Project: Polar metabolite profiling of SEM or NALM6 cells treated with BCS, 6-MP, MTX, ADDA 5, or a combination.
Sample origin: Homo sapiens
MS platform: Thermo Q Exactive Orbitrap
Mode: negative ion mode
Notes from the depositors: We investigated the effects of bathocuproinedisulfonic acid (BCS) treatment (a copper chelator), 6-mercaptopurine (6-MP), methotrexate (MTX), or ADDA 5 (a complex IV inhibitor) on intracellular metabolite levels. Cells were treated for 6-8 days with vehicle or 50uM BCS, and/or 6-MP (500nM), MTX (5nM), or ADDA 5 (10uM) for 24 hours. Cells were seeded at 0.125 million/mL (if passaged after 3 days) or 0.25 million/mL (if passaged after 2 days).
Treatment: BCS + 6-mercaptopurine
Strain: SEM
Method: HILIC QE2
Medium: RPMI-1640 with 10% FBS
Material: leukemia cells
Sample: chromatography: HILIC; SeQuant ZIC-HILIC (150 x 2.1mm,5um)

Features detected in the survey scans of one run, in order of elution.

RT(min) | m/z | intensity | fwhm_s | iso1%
3.66 | 111.058 | 8.5e5 | 20 | -
3.66 | 127.005 | 7.6e5 | 14 | -
3.66 | 83.014 | 5.9e5 | 12 | -
3.66 | 75.009 | 5.7e5 | 22 | -
3.66 | 141.021 | 5.1e5 | 20 | -
3.66 | 128.037 | 5.0e5 | 32 | -
3.66 | 153.990 | 4.7e5 | 4 | -
3.66 | 113.962 | 4.6e5 | 19 | -
3.66 | 110.026 | 4.3e5 | 25 | -
3.66 | 85.029 | 4.1e5 | 17 | -
3.66 | 108.977 | 3.9e5 | 19 | -
3.66 | 71.014 | 3.6e5 | 19 | -
3.66 | 191.021 | 3.3e5 | 16 | -
3.66 | 107.026 | 3.0e5 | 19 | -
3.66 | 145.016 | 2.8e5 | 12 | -
3.66 | 109.985 | 2.4e5 | 10 | -
3.66 | 150.991 | 2.3e5 | 10 | -
3.66 | 96.999 | 2.1e5 | 6 | -
3.68 | 490.882 | 9.7e5 | 3 | -
3.68 | 397.948 | 4.4e5 | 4 | -
3.68 | 366.970 | 3.5e5 | 10 | -
3.68 | 228.052 | 2.0e5 | 5 | -
3.68 | 422.998 | 1.9e5 | 5 | -
3.68 | 137.037 | 8.2e5 | 39 | -
3.68 | 105.020 | 5.7e5 | 29 | -
3.68 | 854.887 | 4.3e5 | 7 | -
3.68 | 131.038 | 3.9e5 | 9 | -
3.68 | 183.078 | 3.2e5 | 10 | -
3.71 | 155.964 | 4.8e5 | 22 | -
3.71 | 127.977 | 2.1e5 | 6 | -
3.71 | 262.962 | 1.7e5 | 15 | -
3.73 | 291.957 | 2.1e6 | 13 | -
3.73 | 339.962 | 9.6e5 | 7 | -
3.73 | 490.882 | 3.9e5 | 4 | -
3.73 | 109.989 | 3.6e5 | 9 | -
3.73 | 824.910 | 2.9e5 | 6 | -
3.73 | 147.058 | 2.9e5 | 7 | -
3.73 | 124.013 | 2.0e5 | 12 | -
3.75 | 394.931 | 3.8e5 | 4 | -
3.75 | 335.947 | 2.2e5 | 19 | -
3.75 | 263.955 | 1.9e5 | 4 | -
3.75 | 136.005 | 2.2e6 | 35 | -
3.75 | 114.970 | 1.5e6 | 56 | -
3.75 | 106.997 | 1.0e6 | 10 | -
3.75 | 192.031 | 8.8e5 | 20 | -
3.75 | 91.030 | 5.8e5 | 7 | -
3.75 | 144.960 | 5.4e5 | 12 | -
3.75 | 111.021 | 5.0e5 | 26 | -
3.75 | 122.026 | 5.0e5 | 28 | -
3.75 | 307.004 | 3.9e5 | 7 | -
3.75 | 175.064 | 3.2e5 | 13 | -
3.75 | 97.041 | 3.2e5 | 12 | -
3.75 | 167.959 | 2.8e5 | 12 | -
3.77 | 261.215 | 4.2e5 | 9 | -
3.78 | 245.972 | 2.6e6 | 3 | -
3.78 | 83.025 | 1.8e6 | 35 | -
3.78 | 822.913 | 1.1e6 | 10 | 25
3.78 | 257.875 | 1.1e6 | 5 | -
3.78 | 229.977 | 7.0e5 | 6 | -
3.78 | 278.984 | 6.7e5 | 6 | -
3.78 | 123.016 | 6.5e5 | 12 | -
3.78 | 200.957 | 6.1e5 | 22 | -
3.78 | 394.762 | 6.0e5 | 4 | -
3.78 | 96.960 | 4.4e5 | 26 | -
3.78 | 277.944 | 3.6e5 | 9 | -
3.78 | 176.985 | 3.5e5 | 6 | -
3.78 | 185.988 | 3.4e5 | 6 | -
3.78 | 366.970 | 3.3e5 | 7 | -
3.78 | 275.013 | 3.2e5 | 20 | -
3.78 | 306.845 | 3.2e5 | 3 | -
3.78 | 416.948 | 2.8e5 | 9 | -
3.78 | 323.983 | 2.6e5 | 4 | -
3.78 | 294.969 | 2.4e5 | 4 | -
3.78 | 258.875 | 2.3e5 | 3 | -
3.78 | 258.015 | 1.9e5 | 4 | -
3.80 | 475.003 | 3.5e5 | 9 | -
3.80 | 200.014 | 3.4e5 | 7 | -
3.80 | 153.040 | 3.2e5 | 6 | -
3.83 | 141.957 | 5.9e5 | 16 | -
3.83 | 258.027 | 2.3e5 | 9 | -
3.83 | 260.089 | 2.0e5 | 4 | -
3.85 | 247.977 | 5.5e5 | 6 | -
3.85 | 257.948 | 4.6e5 | 6 | -
3.85 | 258.022 | 4.4e5 | 3 | -
3.85 | 257.938 | 4.4e5 | 6 | -
3.85 | 261.966 | 4.3e5 | 3 | -
3.87 | 410.960 | 2.1e6 | 3 | -
3.87 | 294.960 | 1.7e6 | 5 | -
3.87 | 381.970 | 1.7e6 | 3 | -
3.87 | 139.965 | 7.2e5 | 25 | -
3.87 | 206.991 | 6.9e5 | 4 | -
3.87 | 259.093 | 4.4e5 | 3 | -
3.87 | 291.950 | 4.3e5 | 13 | -
3.87 | 307.126 | 4.1e5 | 3 | -
3.87 | 260.094 | 4.1e5 | 3 | -
3.87 | 310.977 | 3.2e5 | 4 | -
3.89 | 258.004 | 5.5e5 | 6 | -
3.89 | 243.990 | 2.4e5 | 6 | -
3.89 | 259.872 | 1.9e5 | 4 | -
3.90 | 153.990 | 9.3e5 | 14 | -
3.90 | 283.264 | 5.7e5 | 13 | -
3.92 | 394.756 | 1.5e6 | 6 | -
3.92 | 136.042 | 1.3e6 | 10 | -
3.92 | 153.008 | 9.7e5 | 14 | -
3.92 | 231.955 | 7.8e5 | 6 | -
3.92 | 150.003 | 7.0e5 | 13 | -
3.92 | 170.011 | 5.5e5 | 6 | -
3.92 | 205.992 | 4.8e5 | 6 | -
3.92 | 109.985 | 4.5e5 | 6 | -
3.92 | 384.944 | 3.6e5 | 9 | -
3.95 | 123.010 | 2.6e6 | 39 | -
3.95 | 398.967 | 1.5e6 | 6 | -
3.95 | 277.996 | 1.3e6 | 4 | -
3.95 | 233.977 | 1.3e6 | 7 | -
3.95 | 136.995 | 9.1e5 | 4 | -
3.95 | 261.990 | 8.1e5 | 5 | -
3.95 | 152.037 | 6.2e5 | 6 | -
3.95 | 151.995 | 5.8e5 | 7 | -
3.95 | 353.975 | 5.7e5 | 4 | -
3.95 | 108.996 | 5.3e5 | 6 | -
3.95 | 259.965 | 5.0e5 | 6 | -
3.95 | 246.969 | 4.9e5 | 5 | -
3.95 | 173.027 | 4.8e5 | 6 | -
3.97 | 641.946 | 2.5e6 | 10 | 30
3.97 | 293.968 | 1.7e6 | 12 | -
3.97 | 410.960 | 1.7e6 | 5 | -
3.97 | 395.180 | 1.6e6 | 7 | -
3.97 | 321.985 | 1.4e6 | 4 | -
3.97 | 307.131 | 5.1e5 | 7 | -
3.97 | 416.948 | 4.3e5 | 9 | -
3.97 | 261.974 | 1.5e6 | 9 | -
3.97 | 141.986 | 6.7e5 | 13 | -
3.99 | 492.932 | 1.7e6 | 9 | -
3.99 | 625.952 | 1.2e6 | 10 | -
4.00 | 155.968 | 2.2e6 | 56 | -
4.00 | 127.973 | 1.3e6 | 29 | -
4.00 | 364.992 | 1.2e6 | 9 | -
4.00 | 261.966 | 9.1e5 | 5 | -
4.00 | 246.975 | 8.8e5 | 4 | -
4.00 | 259.963 | 8.3e5 | 7 | -
4.00 | 259.095 | 8.3e5 | 16 | -
4.00 | 230.995 | 7.7e5 | 6 | -
4.00 | 307.127 | 7.1e5 | 14 | -
4.00 | 260.090 | 5.0e5 | 7 | -
4.02 | 126.987 | 8.4e5 | 6 | -
4.02 | 262.977 | 5.2e5 | 4 | -
4.02 | 161.037 | 4.7e5 | 10 | -
4.02 | 245.040 | 4.6e5 | 7 | -
4.04 | 382.947 | 1.9e6 | 4 | -
4.04 | 257.955 | 1.2e6 | 13 | -
4.04 | 395.008 | 8.5e5 | 6 | -
4.04 | 212.076 | 7.6e5 | 9 | -
4.04 | 258.875 | 6.2e5 | 8 | -
4.07 | 395.176 | 1.5e6 | 10 | -
4.07 | 154.997 | 1.1e6 | 12 | -
4.07 | 201.997 | 8.4e5 | 13 | -
4.07 | 198.015 | 8.0e5 | 16 | -
4.09 | 128.965 | 1.7e6 | 23 | -
4.09 | 339.961 | 1.6e6 | 4 | -
4.09 | 395.169 | 1.6e6 | 6 | -
4.09 | 189.980 | 1.0e6 | 22 | -
4.09 | 108.004 | 8.8e5 | 10 | -
4.09 | 139.030 | 8.2e5 | 17 | -
4.09 | 154.049 | 5.7e5 | 12 | -
4.09 | 259.959 | 5.5e5 | 6 | -
4.14 | 233.977 | 1.3e6 | 10 | -
4.14 | 152.973 | 1.1e6 | 6 | -
4.14 | 121.042 | 1.1e6 | 6 | -
4.14 | 178.988 | 7.1e5 | 6 | -
4.16 | 141.986 | 9.4e5 | 6 | -
4.16 | 126.987 | 8.0e5 | 7 | -
4.16 | 260.093 | 7.8e5 | 8 | -
4.19 | 257.951 | 1.6e6 | 7 | -
4.19 | 123.016 | 1.4e6 | 13 | -
4.19 | 246.969 | 7.9e5 | 10 | -
4.19 | 309.993 | 5.9e5 | 9 | -
4.21 | 257.939 | 1.0e6 | 6 | -
4.21 | 82.996 | 2.5e6 | 13 | -
4.21 | 259.966 | 9.0e5 | 9 | -
4.23 | 394.759 | 2.2e6 | 6 | -
4.23 | 261.958 | 1.3e6 | 10 | -
4.23 | 259.964 | 9.2e5 | 4 | -
4.24 | 258.012 | 2.8e6 | 7 | -
4.24 | 822.914 | 2.5e6 | 16 | -
4.24 | 170.959 | 2.0e6 | 61 | -
4.24 | 198.015 | 1.8e6 | 7 | -
4.24 | 229.999 | 1.5e6 | 5 | -
4.24 | 257.943 | 1.3e6 | 7 | -
4.24 | 261.990 | 1.2e6 | 5 | -
4.24 | 185.961 | 1.2e6 | 7 | -
4.24 | 255.233 | 1.1e6 | 23 | -
4.24 | 475.002 | 9.7e5 | 7 | -
4.24 | 302.966 | 7.3e5 | 21 | -
4.24 | 289.983 | 7.1e5 | 7 | -
4.26 | 257.955 | 2.8e6 | 7 | -
4.26 | 155.977 | 2.1e6 | 12 | -
4.26 | 335.017 | 2.0e6 | 15 | -
4.26 | 129.021 | 1.9e6 | 7 | -
4.26 | 258.016 | 1.3e6 | 7 | -
4.28 | 321.985 | 1.4e6 | 5 | -
4.28 | 395.016 | 1.3e6 | 8 | -
4.28 | 340.953 | 8.2e5 | 4 | -
4.28 | 275.013 | 7.3e5 | 23 | -
4.28 | 229.017 | 2.3e6 | 6 | -
4.28 | 260.969 | 1.8e6 | 7 | -
4.28 | 147.016 | 1.4e6 | 14 | -
4.28 | 139.031 | 1.2e6 | 9 | -
4.28 | 230.080 | 6.6e5 | 5 | -
4.31 | 138.982 | 2.6e6 | 13 | -
4.31 | 274.000 | 1.7e6 | 14 | -
4.31 | 258.026 | 1.7e6 | 10 | -
4.31 | 178.988 | 1.2e6 | 9 | -
4.31 | 260.094 | 9.1e5 | 14 | -
4.31 | 258.872 | 8.7e5 | 19 | -
4.31 | 245.040 | 7.8e5 | 3 | -
4.31 | 154.049 | 7.7e5 | 7 | -
4.33 | 364.992 | 2.3e6 | 6 | -
4.33 | 475.003 | 1.2e6 | 3 | -
4.33 | 218.991 | 1.2e6 | 9 | -
4.33 | 263.972 | 9.4e5 | 10 | -
4.33 | 626.955 | 9.1e5 | 8 | -
4.33 | 229.895 | 8.2e5 | 4 | -
4.35 | 394.761 | 2.5e6 | 7 | -
4.36 | 215.988 | 2.2e6 | 29 | -
4.36 | 138.992 | 2.1e6 | 19 | -
4.36 | 306.845 | 1.5e6 | 7 | -
4.36 | 309.993 | 1.1e6 | 12 | -
4.36 | 175.976 | 1.0e6 | 9 | -
4.36 | 151.995 | 1.0e6 | 19 | -
4.36 | 139.995 | 9.2e5 | 6 | -
4.38 | 625.951 | 2.7e6 | 9 | -
4.38 | 492.932 | 2.3e6 | 8 | -
4.38 | 258.027 | 1.2e6 | 6 | -
4.40 | 261.222 | 7.6e5 | 39 | -
4.41 | 286.972 | 7.0e5 | 14 | -
4.43 | 198.015 | 1.9e6 | 19 | -
4.43 | 259.966 | 1.4e6 | 10 | -
4.43 | 258.024 | 1.2e6 | 4 | -
4.43 | 246.969 | 9.5e5 | 17 | -
4.45 | 138.993 | 2.7e6 | 23 | -
4.45 | 394.752 | 1.8e6 | 5 | -
4.45 | 242.005 | 1.4e6 | 15 | -
4.45 | 202.996 | 1.4e6 | 23 | -
4.45 | 157.012 | 1.2e6 | 12 | -
4.45 | 257.935 | 8.8e5 | 4 | -
4.47 | 257.951 | 1.7e6 | 9 | -
4.48 | 154.998 | 2.6e6 | 25 | -
4.48 | 230.995 | 2.0e6 | 4 | -
4.48 | 140.052 | 2.0e6 | 14 | -
4.48 | 310.978 | 1.9e6 | 4 | -
4.48 | 258.016 | 1.2e6 | 5 | -
4.50 | 139.024 | 2.6e6 | 23 | -
4.50 | 138.982 | 2.2e6 | 12 | -
4.50 | 200.984 | 1.9e6 | 17 | -
4.50 | 218.991 | 1.4e6 | 12 | -
4.50 | 352.981 | 1.2e6 | 9 | -
4.53 | 176.985 | 2.5e6 | 17 | -
4.53 | 262.983 | 2.2e6 | 9 | -
4.53 | 183.972 | 2.2e6 | 14 | -
4.53 | 306.971 | 2.1e6 | 8 | -
4.53 | 258.012 | 2.1e6 | 6 | -
4.53 | 307.127 | 2.0e6 | 19 | -
4.53 | 185.966 | 2.0e6 | 10 | -
4.53 | 140.992 | 2.0e6 | 26 | -
4.53 | 277.996 | 2.0e6 | 4 | -
4.53 | 394.916 | 1.7e6 | 4 | -
4.53 | 275.013 | 1.6e6 | 7 | -
4.53 | 259.966 | 1.4e6 | 6 | -
4.53 | 261.990 | 1.3e6 | 6 | -
4.53 | 208.974 | 1.2e6 | 7 | -
4.53 | 260.089 | 1.0e6 | 4 | -
4.53 | 227.011 | 9.8e5 | 6 | -
4.53 | 229.893 | 8.7e5 | 9 | -
4.53 | 230.004 | 6.9e5 | 7 | -
4.53 | 302.966 | 6.4e5 | 6 | -
4.54 | 306.847 | 8.6e5 | 3 | -
4.55 | 139.031 | 1.6e6 | 17 | -
4.55 | 263.972 | 8.8e5 | 7 | -
4.57 | 167.006 | 2.3e6 | 7 | -
4.57 | 410.960 | 1.4e6 | 4 | -
4.60 | 257.951 | 2.5e6 | 5 | -
4.60 | 395.008 | 2.5e6 | 7 | -
4.60 | 306.842 | 2.2e6 | 7 | -
4.60 | 229.999 | 2.2e6 | 7 | -
4.60 | 352.981 | 1.9e6 | 9 | -
4.60 | 217.983 | 1.6e6 | 9 | -
4.60 | 257.943 | 1.5e6 | 7 | -
4.60 | 138.944 | 1.4e6 | 33 | -
4.60 | 259.964 | 1.3e6 | 21 | -
4.60 | 259.093 | 1.3e6 | 10 | -
4.60 | 156.997 | 1.3e6 | 7 | -
4.62 | 243.991 | 1.8e6 | 9 | -
4.62 | 213.988 | 1.2e6 | 6 | -
4.65 | 233.977 | 1.6e6 | 12 | -
4.67 | 259.970 | 2.4e6 | 4 | -
4.67 | 178.993 | 2.1e6 | 10 | -
4.72 | 307.128 | 2.2e6 | 4 | -
4.72 | 139.031 | 1.4e6 | 14 | -
4.72 | 217.983 | 1.2e6 | 6 | -
4.72 | 242.005 | 1.1e6 | 6 | -
4.72 | 230.995 | 1.0e6 | 3 | -
4.72 | 286.972 | 9.7e5 | 4 | -
4.74 | 176.019 | 1.5e6 | 14 | -
4.77 | 321.985 | 1.8e6 | 3 | -
4.77 | 108.004 | 1.7e6 | 9 | -
4.77 | 395.022 | 1.6e6 | 7 | -
4.77 | 230.996 | 1.3e6 | 10 | -
4.79 | 395.008 | 2.7e6 | 10 | -
4.79 | 168.047 | 2.8e6 | 9 | -
4.79 | 138.992 | 2.6e6 | 10 | -
4.79 | 198.015 | 1.9e6 | 12 | -
4.79 | 76.748 | 1.7e6 | 10 | -
4.79 | 178.988 | 1.6e6 | 19 | -
4.79 | 261.990 | 1.6e6 | 12 | -
4.79 | 147.016 | 1.4e6 | 6 | -
4.79 | 132.005 | 9.2e5 | 6 | -
4.79 | 302.015 | 8.5e5 | 10 | -
4.81 | 262.983 | 2.7e6 | 6 | -
4.81 | 138.970 | 2.5e6 | 20 | -
4.81 | 200.984 | 2.4e6 | 7 | -
4.81 | 307.131 | 1.5e6 | 5 | -
4.81 | 201.998 | 1.3e6 | 7 | -
4.81 | 642.949 | 1.0e6 | 7 | -
4.81 | 260.089 | 1.0e6 | 6 | -
4.83 | 259.966 | 1.5e6 | 20 | -
4.84 | 257.939 | 2.5e6 | 9 | -
4.84 | 258.027 | 2.5e6 | 6 | -
4.84 | 196.041 | 9.1e5 | 6 | -
4.89 | 243.990 | 2.4e6 | 6 | -
4.89 | 306.842 | 1.7e6 | 9 | -
4.89 | 274.000 | 1.5e6 | 20 | -
4.89 | 246.969 | 1.0e6 | 7 | -
4.89 | 286.972 | 1.0e6 | 7 | -
4.91 | 255.237 | 4.6e5 | 9 | -
4.91 | 108.005 | 2.0e6 | 9 | -
4.91 | 138.944 | 2.0e6 | 13 | -
4.91 | 154.996 | 2.0e6 | 14 | -
4.91 | 289.983 | 1.4e6 | 10 | -
4.91 | 198.987 | 1.4e6 | 9 | -
4.91 | 126.987 | 1.4e6 | 9 | -
4.94 | 335.017 | 1.7e6 | 9 | -
4.96 | 167.006 | 2.0e6 | 9 | -
4.96 | 230.079 | 1.1e6 | 6 | -
4.96 | 286.972 | 9.1e5 | 6 | -
4.98 | 200.984 | 2.6e6 | 7 | -
4.98 | 307.128 | 2.4e6 | 9 | -
4.98 | 310.977 | 2.3e6 | 4 | -
4.98 | 395.016 | 2.3e6 | 16 | -
4.98 | 247.977 | 2.1e6 | 20 | -
4.98 | 395.941 | 2.1e6 | 7 | -
4.98 | 321.985 | 1.6e6 | 7 | -
4.98 | 338.958 | 1.3e6 | 6 | -
4.98 | 217.983 | 1.3e6 | 6 | -
5.00 | 394.923 | 2.7e6 | 10 | -
5.00 | 261.222 | 1.1e6 | 29 | -
5.01 | 176.019 | 1.7e6 | 6 | -
5.01 | 261.990 | 1.3e6 | 4 | -
5.01 | 263.992 | 1.1e6 | 4 | -
5.03 | 257.943 | 1.4e6 | 9 | -
5.03 | 310.987 | 9.4e5 | 11 | -
5.03 | 260.969 | 2.8e6 | 30 | -
5.03 | 153.947 | 1.2e6 | 7 | -
5.06 | 306.840 | 2.2e6 | 10 | -
5.06 | 78.906 | 1.9e6 | 14 | -
5.06 | 260.094 | 1.1e6 | 8 | -
5.06 | 289.983 | 7.7e5 | 6 | -
5.10 | 255.237 | 5.6e5 | 9 | -
5.10 | 302.015 | 7.0e5 | 4 | -
5.12 | 426.954 | 1.1e6 | 3 | -
5.13 | 154.997 | 2.6e6 | 13 | -
5.13 | 235.978 | 2.5e6 | 32 | -
5.13 | 207.983 | 2.3e6 | 49 | -
5.13 | 108.005 | 2.2e6 | 13 | -
5.13 | 167.990 | 1.8e6 | 12 | -
5.13 | 152.984 | 1.8e6 | 6 | -
5.13 | 170.993 | 1.6e6 | 7 | -
5.13 | 160.024 | 1.5e6 | 6 | -
5.13 | 167.006 | 1.3e6 | 9 | -
5.13 | 217.982 | 1.2e6 | 6 | -
5.15 | 259.959 | 1.2e6 | 4 | -
5.15 | 153.990 | 2.7e6 | 40 | -
5.15 | 241.974 | 2.5e6 | 11 | -
5.15 | 305.979 | 1.9e6 | 26 | -
5.15 | 410.960 | 1.7e6 | 10 | -
5.15 | 263.972 | 1.3e6 | 9 | -
5.15 | 260.095 | 1.1e6 | 9 | -
5.18 | 138.970 | 2.1e6 | 14 | -
5.18 | 76.748 | 1.7e6 | 17 | -
5.18 | 139.031 | 1.6e6 | 10 | -
5.18 | 154.049 | 1.3e6 | 6 | -
5.18 | 286.972 | 9.5e5 | 3 | -
5.20 | 212.018 | 2.8e6 | 55 | -
5.20 | 200.014 | 2.7e6 | 51 | -
5.20 | 189.980 | 2.5e6 | 30 | -
5.20 | 307.128 | 2.4e6 | 9 | -
5.20 | 229.975 | 2.2e6 | 10 | -
5.20 | 257.951 | 2.0e6 | 9 | -
5.20 | 275.013 | 2.0e6 | 3 | -
5.20 | 82.996 | 1.8e6 | 20 | -
5.22 | 259.965 | 1.2e6 | 3 | -
